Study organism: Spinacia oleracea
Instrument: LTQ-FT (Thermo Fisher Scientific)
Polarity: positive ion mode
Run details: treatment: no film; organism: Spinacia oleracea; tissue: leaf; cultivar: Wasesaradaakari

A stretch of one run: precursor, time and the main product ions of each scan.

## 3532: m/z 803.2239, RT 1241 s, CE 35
70-100%: 346.9989
10-30%: 332.1152; 389.1508; 479.0547; 509.0563
0-10%: 331.2917; 449.4276; 490.9407; 640.9551; 658.7257; 670.5822; 672.5432; 715.4354; 722.0987; 729.7103; 739.9072; 740.9594; 778.0640; 785.8112

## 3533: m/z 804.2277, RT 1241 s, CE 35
70-100%: 347.0924
10-30%: 332.1925
0-10%: 331.1539; 389.0805; 479.0840; 491.1969; 508.9337; 640.9831; 670.7604

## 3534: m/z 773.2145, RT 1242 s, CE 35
70-100%: 317.0509
10-30%: 302.1353; 449.2039; 719.9083
0-10%: 300.9487; 359.1412; 461.1257; 479.0145; 480.5724; 503.0069; 520.7341; 579.1315; 592.6229; 610.9948; 616.3883; 640.9531; 646.7424; 683.9172; 685.6815; 718.9877; 720.8384; 725.1564; 729.1905; 746.2664; 750.3630; 754.3404; 756.1013; 758.7450

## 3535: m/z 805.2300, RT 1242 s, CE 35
70-100%: 347.0644; 348.0417; 349.1857; 672.6948
30-70%: 334.1953; 389.1300; 493.2110; 511.0446; 787.3340
10-30%: 359.7643; 391.2523; 424.2757; 479.0920; 481.2412; 521.8959; 590.4046; 643.3403; 670.2646; 705.5037; 737.9906
0-10%: 286.3458; 415.3644; 459.2777; 492.4718; 523.1385; 662.2778; 666.0428; 683.8776

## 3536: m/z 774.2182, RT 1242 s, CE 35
70-100%: 317.1507; 318.1911; 689.5944
30-70%: 682.2704
10-30%: 303.1764; 350.3500; 361.1794; 410.8217; 479.2882; 536.2751; 555.0631; 598.2679; 611.5490; 641.6981; 659.4547; 696.2389; 701.2449; 720.9019; 728.3403; 745.6754
0-10%: 397.2205; 452.3956; 479.9907; 506.3141; 571.3474; 576.1567; 642.8083; 756.2990

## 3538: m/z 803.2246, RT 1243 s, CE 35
70-100%: 347.0273
10-30%: 332.1705; 389.1046; 479.0353; 640.9288
0-10%: 413.0305; 491.2288; 509.1074; 521.0100; 670.8470

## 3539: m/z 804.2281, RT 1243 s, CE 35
70-100%: 347.1067
10-30%: 332.1367; 348.1198
0-10%: 333.1985; 389.1117; 479.0889; 491.1221; 508.9496; 640.9608; 670.8228

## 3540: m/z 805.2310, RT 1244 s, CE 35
70-100%: 348.3419; 479.1713
30-70%: 347.4067; 390.2422; 392.3898; 480.2325; 481.3221; 491.2657; 511.2855; 642.4669; 672.9368; 782.5444
10-30%: 243.7930; 275.1425; 331.0367; 333.9717; 349.1872; 369.2148; 389.0029; 426.0032; 545.3789; 570.3292; 588.3561; 593.3195; 641.1924; 681.4230; 728.9387; 787.4062

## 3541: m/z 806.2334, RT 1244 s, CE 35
70-100%: 347.2404; 348.0847; 624.5507; 731.9916; 788.2516
30-70%: 349.2680; 350.1365; 493.1816; 524.1343; 614.4217; 626.0441; 644.0040; 660.0319; 730.1138; 761.5905; 787.3582; 789.5341
10-30%: 338.9894; 361.0641; 390.1068; 391.2371; 455.2376; 481.9791; 510.7522; 675.1804; 692.6380; 702.9999; 755.9952

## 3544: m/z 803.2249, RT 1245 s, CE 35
70-100%: 347.1146
10-30%: 332.1742; 389.1636; 479.1494; 641.1010
0-10%: 491.2119; 508.9461; 521.1656; 670.9725; 731.9163

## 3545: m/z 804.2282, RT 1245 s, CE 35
70-100%: 347.0735
10-30%: 332.1651; 348.1120
0-10%: 331.2154; 333.2104; 389.1449; 479.0644; 491.0830; 508.9619; 640.9697; 670.8231; 671.8012

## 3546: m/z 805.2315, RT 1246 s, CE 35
70-100%: 347.0643; 348.0847; 648.8926
30-70%: 528.0948; 692.6208; 716.9041
10-30%: 295.2871; 349.1841; 356.0383; 475.1005; 479.4874; 480.3482; 487.2593; 491.3202; 499.3438; 554.2365; 621.9158; 626.8696; 641.5566; 642.8433; 658.0551; 672.7603; 674.2410; 690.2545; 731.6274; 756.2217; 761.4120; 787.4700

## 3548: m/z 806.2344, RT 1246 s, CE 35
70-100%: 643.9509; 787.4045; 792.5428
30-70%: 622.2745; 626.3201; 786.1184; 790.1371
10-30%: 316.9961; 347.2005; 347.8423; 349.9293; 392.2700; 424.0449; 453.4709; 523.8859; 527.4297; 599.5797; 614.3299; 644.7036; 691.0710; 766.4384; 770.2969; 774.3985; 778.2729
0-10%: 349.0442; 413.4202; 457.2294; 485.1727

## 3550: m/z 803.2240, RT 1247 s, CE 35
70-100%: 347.1266
10-30%: 332.1285; 389.0838; 479.2583
0-10%: 331.2124; 359.1658; 491.2040; 509.0944; 521.2347; 641.1588; 670.7847; 729.2778; 732.3672; 786.0515

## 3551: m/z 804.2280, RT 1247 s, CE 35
70-100%: 347.0696
10-30%: 332.1302
0-10%: 331.1494; 348.1238; 389.1342; 479.0983; 491.0988; 508.9191; 640.9891; 670.7656

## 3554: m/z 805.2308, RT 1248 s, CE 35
70-100%: 347.1479
30-70%: 348.1666; 673.4588
10-30%: 349.2339; 361.3891; 391.2994; 481.1545; 493.5365; 600.5702; 642.5521; 659.8753; 730.4848; 772.5934; 774.5323; 779.3104
0-10%: 296.1294; 332.0832; 333.2597; 462.2004; 491.1049; 557.3077; 627.5859; 643.1970; 651.4106; 672.4339; 681.2251; 761.8701; 780.5403

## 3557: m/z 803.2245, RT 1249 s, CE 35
70-100%: 347.0631
10-30%: 332.1777; 389.1546
0-10%: 317.1641; 331.3463; 479.1571; 491.0804; 509.1028; 640.9477; 670.7583

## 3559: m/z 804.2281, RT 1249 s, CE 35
70-100%: 348.0897
30-70%: 347.1661; 757.8732
10-30%: 390.3053; 479.0366; 480.0529; 491.0191; 508.8629; 628.0391; 659.2458; 674.3785; 709.4812; 729.7716; 743.9122; 777.0351; 780.0440; 780.8819
0-10%: 333.2756; 371.7448; 382.3525; 404.2484; 486.2498; 584.2993; 586.8520; 673.6318; 681.9377; 754.5301; 786.4566

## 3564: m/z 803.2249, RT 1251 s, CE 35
70-100%: 347.1096
10-30%: 332.1052
0-10%: 331.1291; 389.2316; 479.0908; 508.8889; 670.9651

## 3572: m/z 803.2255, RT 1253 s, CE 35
70-100%: 347.1402
10-30%: 332.1407
0-10%: 331.1376; 389.1212; 479.0356; 491.0833; 509.0476; 641.0026; 670.8710; 729.2834

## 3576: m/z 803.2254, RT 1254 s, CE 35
70-100%: 347.2151
10-30%: 332.1105
0-10%: 389.2667; 479.0945; 490.9601; 509.0958; 640.0591; 641.0391; 670.7973; 673.0449; 710.5607; 722.7505; 728.6163; 729.3346; 736.8643

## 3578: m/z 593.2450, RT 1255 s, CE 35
70-100%: 381.2609
30-70%: 574.4764
10-30%: 261.0978; 299.0844; 337.1930; 360.1931; 382.0609; 395.3186; 408.9116; 417.2933; 427.3842; 444.0569; 445.4084; 473.0211; 532.3499; 575.3622; 578.3361
0-10%: 310.2118; 331.3154; 361.3100; 362.9845; 455.2178; 459.2861; 474.1788; 491.3896; 494.1974; 531.6323; 561.3163

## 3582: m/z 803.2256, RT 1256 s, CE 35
70-100%: 347.1077
10-30%: 332.1865; 389.2156; 479.0548
0-10%: 491.1654; 508.9528; 539.3386; 641.1376; 670.7897; 672.9541; 704.9725; 729.3780; 736.5054; 780.8881; 786.0825

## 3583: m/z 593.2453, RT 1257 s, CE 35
70-100%: 381.1262
30-70%: 360.3956; 395.1321; 473.1028; 474.3387
10-30%: 178.1428; 310.3005; 359.7773; 361.0604; 387.3803; 421.4868; 427.0504; 459.6820; 475.3256; 478.8954; 504.9188; 524.4818; 532.7057; 533.3397; 548.5967; 552.2256; 555.5840; 557.1614; 574.5645
0-10%: 349.0403; 457.0391; 577.0706; 584.0250

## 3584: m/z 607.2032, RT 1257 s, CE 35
70-100%: 395.2324
0-10%: 363.2258; 575.4247

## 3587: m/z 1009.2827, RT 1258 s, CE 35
70-100%: 347.0833
30-70%: 332.1186; 339.0733; 389.1467; 500.9283; 565.8550; 973.5687; 982.5813
10-30%: 321.2418; 331.2816; 345.7568; 359.3711; 394.1960; 826.2883; 828.9845; 846.6442; 853.6880; 896.2024; 906.1355; 907.0354; 942.2880; 971.5007; 977.5598; 983.6003; 985.4315; 990.4592
0-10%: 440.8836; 939.5139

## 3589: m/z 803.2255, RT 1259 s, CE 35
70-100%: 347.0609
10-30%: 332.1674; 729.2914
0-10%: 316.9724; 330.9877; 389.1241; 416.3525; 442.9789; 478.9521; 491.2617; 502.2227; 508.8105; 549.8243; 638.7946; 640.5556; 641.1642; 658.8271; 670.8262; 672.7926; 673.4614; 722.5344; 744.7862; 758.3780; 759.0259; 761.6875; 771.2618; 783.5389; 785.0282

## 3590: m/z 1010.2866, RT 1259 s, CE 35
70-100%: 518.7977; 626.3795; 789.5117; 853.3448; 926.4658; 938.2954
30-70%: 355.9224; 750.3738; 800.3510; 809.2596; 834.4399; 882.1499; 909.9678
10-30%: 339.8480; 348.1896; 525.1505; 578.4841; 624.5094; 650.6414; 653.4078; 747.3228; 754.6577; 802.0347; 860.2034; 879.4032; 934.2979; 973.5872; 975.4370

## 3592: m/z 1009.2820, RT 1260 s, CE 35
70-100%: 339.0333; 347.1773
30-70%: 332.1852; 950.8997
10-30%: 317.1982; 321.1665; 389.0582; 491.2491; 500.9290; 509.0936; 764.2020; 802.3606; 824.3523; 828.6332; 833.0319; 846.7644; 847.4529; 874.0946; 983.0183
0-10%: 345.9396; 443.2935; 612.7333; 808.0145; 857.1873; 901.1453; 949.2999; 972.7821; 974.4109

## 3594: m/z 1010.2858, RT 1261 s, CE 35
70-100%: 958.2722
30-70%: 913.4841
10-30%: 491.3982; 509.2318; 626.2238; 665.1030; 703.8110; 809.7499; 836.4152; 848.3246; 889.3702; 895.8562; 903.8811; 978.0474
0-10%: 435.5096; 492.3617; 525.2780; 586.0727; 611.2430; 636.9269; 638.5978; 685.5757; 782.5513; 792.8662; 841.9563; 992.3185

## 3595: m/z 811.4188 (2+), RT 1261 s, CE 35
70-100%: 736.5484
30-70%: 680.0260
10-30%: 666.0635; 680.9982; 722.6295; 737.4394; 1164.4756; 1165.4436; 1221.4691
0-10%: 308.2334; 666.9117; 671.5662; 723.4689; 727.6948; 780.2956; 787.7752; 788.5645; 792.9957; 793.7919; 794.5042; 994.4128; 995.4539; 1065.3938; 1066.4751; 1067.5344; 1166.5227; 1222.5581; 1223.5115

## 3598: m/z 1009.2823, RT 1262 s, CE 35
70-100%: 347.0682
10-30%: 331.1920; 338.9183; 509.1879; 631.1760; 685.1167; 749.3593; 791.7311; 829.3113; 846.9751; 886.9044; 986.2565; 990.6216
0-10%: 332.1962; 389.2031; 500.8454; 566.2565; 759.7458; 804.3834; 825.3452; 826.9448; 847.6825; 892.3779; 923.2822; 927.0430; 975.9055; 977.5009; 981.5741

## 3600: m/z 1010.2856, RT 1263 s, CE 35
70-100%: 865.7225
30-70%: 389.3725; 552.3112; 613.2753; 635.2042; 690.2795; 741.8310; 926.8800; 945.5344; 980.4312; 986.5789
10-30%: 417.0980; 432.2507; 485.3881; 491.3719; 518.2968; 617.0818; 680.5793; 688.1602; 728.9845; 802.4694; 815.6744; 907.7354; 937.2556; 959.9674; 967.0446

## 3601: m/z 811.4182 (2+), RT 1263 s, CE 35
70-100%: 736.3096; 736.9553
30-70%: 666.0875; 679.7341; 680.4307; 722.6505; 788.0577; 1164.4642
10-30%: 728.0321; 793.1022; 1065.3831; 1066.3990; 1165.4851; 1221.4919; 1222.4446
0-10%: 308.2508; 421.1515; 666.9763; 671.1683; 723.5710; 727.3735; 737.8856; 780.4091; 788.8868; 793.9717; 994.3660; 995.3918; 1166.5356

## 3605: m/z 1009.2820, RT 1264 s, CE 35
70-100%: 339.1875; 501.0830; 975.8921; 980.6849; 989.9165
30-70%: 347.0364; 350.2505; 467.3092; 535.1523; 545.8258; 646.3158; 652.4830; 655.4708; 809.1206; 824.3596; 831.4075; 846.3474; 847.0763; 867.0820; 933.1459; 935.7864; 954.1853; 960.7876; 961.7649
10-30%: 657.2504; 761.0432; 907.3425; 959.0142

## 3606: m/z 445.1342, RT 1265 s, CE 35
70-100%: 177.0529; 353.1255
30-70%: 427.1879
10-30%: 268.8786; 335.2612; 426.4706
0-10%: 145.1114; 197.1079; 268.0873; 279.0317; 283.2860; 310.3551; 314.2700; 324.3252; 378.9894; 385.0534; 430.8456

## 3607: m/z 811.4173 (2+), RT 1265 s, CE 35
70-100%: 680.0898; 736.6344
10-30%: 666.0564; 680.9848; 723.1205; 737.4274; 788.0672; 1164.4639; 1165.4714; 1221.5127; 1222.5134
0-10%: 308.1891; 538.2321; 666.8600; 671.0499; 722.3341; 727.7145; 728.6465; 788.8345; 793.1282; 793.9272; 994.3487; 995.3578; 1065.4020; 1066.4806; 1067.5400; 1166.4401; 1223.4998

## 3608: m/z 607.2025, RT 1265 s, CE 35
70-100%: 395.1681
0-10%: 363.1360; 563.1945; 575.2864

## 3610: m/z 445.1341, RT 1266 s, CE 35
70-100%: 177.1709; 353.0209; 426.8022
30-70%: 268.9000
10-30%: 334.9898
0-10%: 145.1925; 186.1954; 195.1700; 197.2085; 203.1614; 245.2466; 247.1812; 253.1335; 261.1159; 287.3287; 293.2282; 301.3495; 310.9470; 353.6909; 356.1061; 367.3034; 384.0248; 392.1734; 409.0369; 420.9648; 427.4305; 429.1375; 435.2618

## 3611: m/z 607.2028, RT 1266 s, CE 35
70-100%: 395.1634
10-30%: 363.2133
0-10%: 575.3547

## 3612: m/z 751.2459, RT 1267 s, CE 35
70-100%: 323.1542; 325.2349; 559.0714
30-70%: 311.2098
10-30%: 291.0923; 335.1416; 341.0677; 347.2234; 377.1150; 401.0551; 419.2403; 505.0540; 523.1041; 541.1197; 723.9338
0-10%: 272.2092; 279.1115; 315.1195; 321.1931; 349.1325; 369.1779; 373.0757; 383.1324; 417.0775; 486.9547; 535.1013; 588.9766; 728.6234

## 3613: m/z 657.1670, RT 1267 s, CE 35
70-100%: 481.1736
30-70%: 333.1301
10-30%: 391.1310; 392.0771; 480.2979
0-10%: 243.8295; 360.0222; 362.3668; 426.1285; 428.2963; 434.8604; 494.9174; 519.5583; 552.8566; 556.8531; 576.9318; 638.3250; 639.3154; 640.1274

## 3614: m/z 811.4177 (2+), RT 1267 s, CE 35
70-100%: 736.5949
30-70%: 680.0291
10-30%: 666.0778; 722.6553; 737.4323; 788.1634; 1164.3881; 1165.4175
0-10%: 308.2191; 456.2538; 666.9201; 680.9654; 723.4827; 727.6705; 728.6478; 780.2695; 788.8731; 793.1177; 794.0593; 994.3287; 995.4521; 1065.3878; 1066.4390; 1166.5237; 1221.4731; 1222.5122; 1223.6489

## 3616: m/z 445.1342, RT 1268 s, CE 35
70-100%: 177.1647; 353.1033
10-30%: 145.1490; 268.9104; 334.8970; 427.3263
0-10%: 197.0869; 202.8915; 226.9797; 231.1640; 245.1540; 283.0631; 301.2739; 308.0461; 311.2731; 324.3140; 354.9157; 356.2195; 371.9703; 378.9362; 381.1452; 384.2590; 385.2245; 391.1504; 403.2816; 409.3700; 417.3620; 430.1544

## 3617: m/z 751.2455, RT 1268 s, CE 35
70-100%: 323.2158; 559.1666
30-70%: 311.1793; 325.1801; 523.0547
10-30%: 291.0307; 335.1777; 347.2280; 365.0687; 401.2051; 505.3027; 541.2540
0-10%: 233.1829; 251.1537; 279.1392; 303.0940; 315.1366; 340.9579; 368.9383; 383.2491; 391.0939; 419.1445; 437.0477; 537.2195; 571.2369; 589.1415; 700.1760; 733.2557

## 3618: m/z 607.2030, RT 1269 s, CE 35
70-100%: 395.1597
0-10%: 363.1772; 393.9563; 396.1711; 575.3113

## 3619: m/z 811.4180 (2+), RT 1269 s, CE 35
70-100%: 736.5475
30-70%: 680.0239
10-30%: 666.0319; 681.0001; 722.6110; 737.4654; 788.0810; 1164.4644; 1165.4939; 1221.4895
0-10%: 308.2128; 421.2188; 666.8810; 671.4201; 723.4109; 727.6052; 728.5170; 780.2123; 788.9420; 792.9710; 793.9547; 994.3510; 995.5625; 1065.3738; 1066.4818; 1166.6654; 1222.4854; 1223.5916

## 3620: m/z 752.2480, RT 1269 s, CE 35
70-100%: 560.1884
30-70%: 324.2314
10-30%: 272.0674; 280.3035; 311.2240; 312.1808; 326.0974; 401.0481; 402.3255; 420.0453; 438.3528; 447.8395; 506.1085; 524.3680; 538.2657; 541.9840; 559.2103; 576.2347; 578.5720; 588.7095; 612.7949; 639.2796; 709.6507; 713.1982; 735.5223
0-10%: 336.1529; 648.2059; 711.3715

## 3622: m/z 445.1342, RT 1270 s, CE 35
70-100%: 177.0686
30-70%: 353.2590
10-30%: 145.1683; 269.0494; 356.1429; 366.3625; 387.0130; 427.4252
0-10%: 135.0891; 197.0093; 204.9145; 223.0719; 267.1237; 281.0074; 303.3673; 320.3480; 324.2722; 335.1360; 367.6758; 385.4537; 393.8353; 400.1877; 412.1583; 414.0526; 415.4099; 417.9695; 421.0755; 428.8804

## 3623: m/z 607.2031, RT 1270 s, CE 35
70-100%: 395.2941
10-30%: 363.2112

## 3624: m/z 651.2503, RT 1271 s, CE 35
70-100%: 457.1392; 619.0670
30-70%: 607.3823
10-30%: 251.8609; 307.2429; 311.0837; 399.3007; 475.1953; 488.1932; 583.2322; 601.0880; 623.4307; 633.4262
0-10%: 209.0230; 293.0855; 328.7839; 333.2474; 368.1050; 371.2893; 424.7695; 427.5092; 443.4313; 455.2802; 492.0907; 519.3115; 556.8963; 561.2419; 632.0932
